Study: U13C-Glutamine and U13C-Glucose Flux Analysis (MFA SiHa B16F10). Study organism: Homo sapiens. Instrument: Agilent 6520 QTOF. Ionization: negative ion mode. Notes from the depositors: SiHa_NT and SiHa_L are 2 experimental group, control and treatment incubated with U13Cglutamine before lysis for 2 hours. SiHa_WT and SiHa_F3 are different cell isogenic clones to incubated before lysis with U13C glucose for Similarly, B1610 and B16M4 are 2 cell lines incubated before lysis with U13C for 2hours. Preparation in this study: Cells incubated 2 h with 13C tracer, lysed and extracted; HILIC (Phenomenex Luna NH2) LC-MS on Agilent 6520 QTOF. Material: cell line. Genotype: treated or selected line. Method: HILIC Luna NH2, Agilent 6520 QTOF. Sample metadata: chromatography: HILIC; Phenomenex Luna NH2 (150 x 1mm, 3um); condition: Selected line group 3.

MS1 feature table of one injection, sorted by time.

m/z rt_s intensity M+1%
193.053 1441 1.0e3 -
551.811 1442 1.3e3 -
348.860 1443 1.9e3 -
276.929 1443 1.1e3 -
433.296 1443 1.1e3 -
285.099 1444 1.2e3 -
681.793 1444 1.2e3 -
211.913 1444 1.1e3 -
264.010 1445 1.2e3 -
271.882 1445 1.1e3 -
176.895 1446 2.7e3 18
374.855 1446 2.1e3 -
312.988 1446 1.6e3 -
622.822 1447 1.4e3 -
1041.040 1447 1.4e3 -
195.910 1448 2.9e3 -
195.032 1448 1.7e3 -
502.837 1448 1.7e3 35
233.043 1448 1.5e3 -
248.870 1448 1.1e3 -
254.958 1449 1.4e3 -
598.813 1449 1.1e3 -
700.797 1450 1.3e3 -
459.829 1450 1.2e3 -
439.876 1451 3.8e3 -
551.812 1451 1.4e3 -
176.977 1451 1.2e3 -
373.863 1451 1.1e3 -
254.902 1452 2.0e3 -
408.829 1452 9.8e2 -
285.094 1453 1.0e3 -
516.800 1454 1.5e3 -
192.070 1454 1.2e3 -
193.055 1455 9.8e2 -
595.791 1456 1.8e3 -
150.941 1456 1.6e3 -
400.861 1456 1.4e3 -
233.043 1457 1.7e3 -
521.846 1457 1.0e3 -
198.954 1458 1.1e3 -
260.920 1459 2.1e3 -
276.926 1459 1.2e3 -
593.778 1459 1.0e3 -
433.297 1460 1.1e3 -
254.957 1461 1.3e3 -
177.039 1463 1.2e3 -
176.981 1463 1.2e3 -
356.848 1463 1.1e3 -
538.804 1463 1.1e3 -
195.909 1464 2.7e3 -
260.919 1464 2.0e3 -
276.880 1464 1.7e3 -
285.099 1464 1.2e3 -
330.848 1465 1.7e3 -
379.908 1465 1.5e3 -
630.797 1466 1.4e3 -
176.926 1467 2.5e3 -
253.021 1467 1.9e3 -
312.985 1467 1.5e3 -
332.876 1467 1.3e3 -
459.827 1467 1.2e3 -
428.840 1467 1.0e3 -
295.888 1468 1.3e3 -
308.834 1468 1.0e3 -
356.994 1469 1.5e3 -
350.908 1469 1.1e3 -
408.826 1469 1.1e3 -
175.956 1470 1.2e3 -
700.795 1472 1.3e3 -
340.895 1472 1.1e3 -
177.036 1472 1.1e3 -
198.954 1472 1.0e3 -
759.768 1473 1.1e3 -
408.821 1473 1.1e3 -
275.879 1474 1.5e3 -
613.789 1474 1.1e3 -
452.826 1474 1.0e3 -
330.999 1475 1.1e3 -
273.884 1476 1.6e3 -
683.789 1477 1.0e3 -
332.881 1478 1.2e3 -
614.784 1478 1.2e3 -
736.766 1478 1.0e3 51
320.887 1478 1.0e3 -
690.762 1478 9.8e2 -
312.986 1479 1.5e3 -
516.813 1479 1.3e3 -
621.823 1479 9.9e2 -
354.854 1480 2.8e3 -
339.894 1481 2.4e3 -
317.892 1481 1.4e3 -
551.812 1482 1.3e3 -
264.010 1482 1.0e3 -
276.932 1482 9.8e2 -
433.294 1483 1.2e3 -
838.747 1483 1.0e3 -
408.824 1483 1.0e3 -
597.818 1484 1.2e3 -
350.911 1484 1.0e3 -
276.879 1485 1.5e3 -
400.863 1485 1.3e3 -
356.849 1485 1.0e3 -
966.998 1485 9.8e2 -
259.921 1486 3.3e3 -
637.786 1486 1.7e3 -
348.859 1486 1.4e3 -
374.855 1487 1.9e3 -
273.882 1488 1.4e3 -
516.807 1489 1.5e3 -
452.829 1489 1.0e3 -
413.854 1490 3.4e3 -
317.891 1490 1.6e3 -
208.068 1490 1.0e3 -
376.853 1490 9.8e2 38
276.926 1491 1.1e3 -
332.879 1492 1.3e3 -
373.860 1492 1.1e3 -
176.895 1493 2.6e3 -
208.938 1493 1.1e3 -
275.882 1494 1.9e3 -
134.971 1495 1.6e3 -
168.963 1495 1.3e3 -
255.232 1495 9.7e2 -
176.927 1496 2.5e3 -
432.832 1496 2.0e3 -
275.107 1496 1.4e3 -
597.809 1497 1.0e3 -
176.045 1498 2.4e3 -
273.885 1498 1.4e3 -
613.785 1499 1.3e3 -
150.942 1499 1.2e3 -
492.799 1500 1.4e3 34
233.043 1500 1.4e3 -
348.862 1500 1.2e3 -
212.913 1501 1.8e3 -
312.983 1501 1.4e3 -
640.780 1501 1.4e3 -
174.061 1502 1.7e3 -
254.957 1502 1.6e3 -
264.009 1503 1.1e3 -
452.821 1503 1.0e3 -
413.858 1504 3.4e3 -
358.879 1504 1.7e3 -
195.031 1504 1.5e3 -
177.036 1505 1.2e3 -
175.958 1505 1.1e3 -
141.014 1505 1.0e3 -
408.827 1505 9.9e2 -
340.896 1506 1.1e3 -
332.883 1508 1.1e3 -
193.051 1508 1.0e3 -
442.870 1509 2.0e3 -
348.858 1509 1.3e3 -
275.104 1509 1.2e3 -
276.929 1509 1.1e3 -
681.791 1509 1.0e3 -
254.954 1509 9.8e2 -
614.783 1510 1.3e3 -
492.801 1511 1.3e3 -
332.876 1512 1.4e3 -
560.806 1513 1.8e3 -
276.927 1513 1.1e3 -
314.886 1515 1.6e3 -
254.905 1517 2.6e3 -
150.940 1518 1.3e3 -
176.978 1518 1.2e3 -
374.855 1519 1.8e3 -
196.990 1519 9.9e2 -
314.880 1520 1.8e3 -
295.891 1520 1.2e3 -
233.044 1521 1.5e3 -
177.040 1521 1.3e3 -
581.813 1522 1.2e3 -
431.834 1523 1.9e3 -
285.047 1523 1.7e3 -
516.806 1523 1.5e3 -
212.914 1524 1.7e3 -
672.748 1524 1.3e3 -
699.792 1524 1.1e3 -
350.861 1526 1.9e3 -
733.762 1526 1.1e3 -
551.807 1527 1.4e3 -
212.918 1528 1.6e3 -
597.804 1528 1.2e3 -
681.792 1529 1.1e3 -
176.927 1530 2.4e3 -
195.911 1530 2.3e3 -
630.792 1531 1.7e3 -
273.881 1531 1.2e3 -
551.814 1532 1.6e3 -
354.856 1533 2.8e3 -
492.797 1533 1.1e3 -
208.074 1534 1.1e3 -
176.047 1535 2.0e3 -
198.957 1535 1.1e3 -
193.055 1535 1.0e3 -
441.872 1536 2.8e3 -
174.059 1536 2.0e3 -
233.047 1537 1.4e3 -
265.003 1538 1.1e3 -
580.814 1539 3.1e3 -
374.852 1539 1.9e3 30
176.895 1540 2.4e3 -
332.880 1541 1.1e3 -
271.881 1541 1.0e3 -
408.823 1541 9.8e2 -
413.856 1542 3.5e3 -
196.904 1542 2.7e3 -
314.880 1543 2.1e3 -
374.859 1543 1.7e3 -
319.888 1543 1.5e3 -
176.926 1545 2.3e3 -
212.913 1545 1.6e3 -
260.920 1546 1.9e3 -
193.052 1546 1.1e3 -
413.875 1547 3.2e3 -
348.858 1547 1.2e3 -
356.992 1548 1.3e3 -
175.957 1548 1.1e3 -
595.786 1549 2.1e3 -
233.045 1549 1.6e3 -
716.759 1550 1.3e3 -
597.814 1550 1.1e3 -
276.926 1553 1.1e3 -
253.020 1554 1.8e3 19
613.785 1554 1.6e3 -
320.886 1554 1.0e3 -
276.881 1555 1.6e3 -
434.971 1555 1.4e3 -
350.912 1555 1.0e3 -
254.956 1556 1.4e3 -
273.883 1556 1.4e3 -
208.936 1556 1.3e3 -
392.848 1556 1.1e3 -
595.793 1557 1.8e3 -
332.877 1557 1.2e3 -
559.805 1557 9.8e2 -
672.753 1558 1.5e3 -
255.233 1559 1.0e3 -
551.814 1560 1.8e3 -
150.937 1560 1.2e3 -
196.908 1561 3.2e3 -
168.963 1561 1.1e3 -
699.792 1561 1.0e3 -
399.863 1562 2.9e3 -
614.781 1562 1.1e3 -
596.809 1563 2.8e3 -
373.864 1563 1.0e3 -
138.935 1564 1.8e3 -
150.941 1564 1.0e3 -
683.791 1564 9.8e2 -
431.834 1565 1.9e3 -
478.837 1565 1.6e3 -
492.800 1565 1.6e3 -
761.766 1565 1.1e3 -
708.773 1565 1.1e3 -
477.840 1567 3.1e3 -
417.872 1567 1.2e3 -
195.909 1568 2.2e3 -
640.781 1568 1.5e3 38
195.033 1568 1.5e3 -
838.743 1568 1.2e3 -
514.946 1568 1.1e3 -
459.828 1569 1.2e3 -
880.022 1570 3.0e3 -
630.794 1570 1.5e3 -
193.054 1570 1.2e3 -
760.766 1571 1.6e3 -
332.884 1571 1.4e3 -
348.858 1571 1.3e3 -
192.069 1571 1.2e3 -
146.028 1571 9.8e2 -
276.926 1572 1.0e3 -
654.747 1573 1.1e3 -
478.835 1574 1.7e3 -
260.919 1576 2.2e3 -
455.835 1577 3.7e3 -
233.044 1577 1.5e3 -
276.881 1577 1.5e3 24
416.873 1578 3.4e3 -
595.792 1578 1.9e3 -
640.781 1579 1.5e3 -
614.784 1579 1.3e3 -
157.122 1579 1.1e3 -
320.883 1579 1.0e3 -
734.768 1580 1.9e3 66
726.786 1580 1.1e3 -
516.812 1581 1.6e3 -
177.038 1581 1.6e3 -
593.779 1581 1.3e3 -
691.977 1582 3.2e3 -
1030.014 1582 3.0e3 -
176.895 1582 2.1e3 -
141.016 1582 1.6e3 -
255.233 1582 1.6e3 -
332.876 1582 1.4e3 -
1033.988 1582 1.3e3 -
195.909 1583 2.2e3 -
134.972 1583 1.5e3 -
400.862 1583 1.5e3 -
392.846 1583 1.1e3 -
699.794 1583 1.0e3 -
733.770 1583 1.0e3 -
307.080 1584 1.7e3 -
212.914 1584 1.6e3 -
195.030 1585 1.5e3 -
380.905 1586 2.9e3 -
374.850 1586 1.6e3 -
612.785 1587 3.0e3 -
595.786 1587 2.1e3 -
195.031 1587 1.5e3 -
254.957 1587 1.4e3 -
330.897 1587 1.2e3 -
459.831 1587 1.1e3 -
638.783 1588 3.5e3 59
554.817 1588 1.9e3 -
314.880 1588 1.6e3 -
516.803 1588 1.5e3 -
502.837 1589 1.8e3 32
501.839 1590 2.2e3 -
598.819 1590 1.0e3 -
553.818 1592 2.8e3 -
478.837 1592 1.5e3 -
264.008 1592 1.4e3 -
812.745 1592 1.1e3 -
519.849 1593 3.7e3 -
682.790 1593 1.8e3 53
658.791 1593 1.7e3 45
196.906 1594 3.4e3 -
596.811 1594 2.5e3 -
655.792 1594 1.9e3 -
358.881 1594 1.7e3 -
340.895 1594 1.3e3 -
198.952 1594 9.8e2 -
116.929 1595 2.0e3 -
537.806 1595 2.0e3 52
320.887 1595 1.1e3 -
550.768 1596 1.9e3 -
560.806 1596 1.9e3 -
516.814 1596 1.5e3 -
449.290 1596 1.2e3 -
499.843 1597 2.6e3 -
254.906 1597 2.4e3 -
208.068 1597 1.5e3 -
270.933 1597 1.3e3 -
276.931 1597 1.2e3 -
334.146 1597 1.0e3 -
119.136 1598 1.0e3 -
265.005 1598 1.0e3 -
350.910 1598 1.0e3 -
195.909 1599 2.4e3 -
314.884 1599 1.7e3 -
317.891 1599 1.5e3 -
700.795 1599 1.3e3 -
520.847 1600 2.8e3 -
379.909 1600 1.5e3 -
417.871 1600 9.9e2 -
276.878 1601 1.7e3 -
332.878 1601 1.6e3 -
275.105 1601 1.5e3 -
581.809 1601 1.0e3 -
339.897 1602 2.5e3 -
255.233 1603 2.7e3 -
1033.986 1603 2.6e3 -
1062.021 1603 1.9e3 -
295.889 1603 1.6e3 -
630.791 1604 1.5e3 -
212.915 1604 1.4e3 -
436.970 1605 2.2e3 -
276.881 1605 1.7e3 -
233.041 1605 1.6e3 -
432.262 1605 1.2e3 -
168.963 1605 1.1e3 -
259.921 1606 3.0e3 -
176.897 1606 2.3e3 -
314.880 1606 1.7e3 -
596.802 1606 1.7e3 -
356.995 1606 1.6e3 35
614.786 1606 1.0e3 -
516.807 1607 1.4e3 -
275.881 1608 2.0e3 -
195.032 1608 1.5e3 -
372.866 1609 3.6e3 -
516.798 1609 1.4e3 -
288.910 1609 1.2e3 -
593.779 1609 9.9e2 -
285.047 1610 1.9e3 29
491.801 1610 1.7e3 -
361.186 1610 1.1e3 -
607.370 1611 1.0e3 -
186.974 1612 3.3e3 -
254.954 1612 1.2e3 -
390.966 1613 1.2e3 -
212.918 1613 1.0e3 -
354.856 1614 3.2e3 -
364.888 1614 9.8e2 -
137.937 1615 2.8e3 -
314.881 1615 1.2e3 -
643.355 1616 1.4e3 -
175.956 1616 1.2e3 -
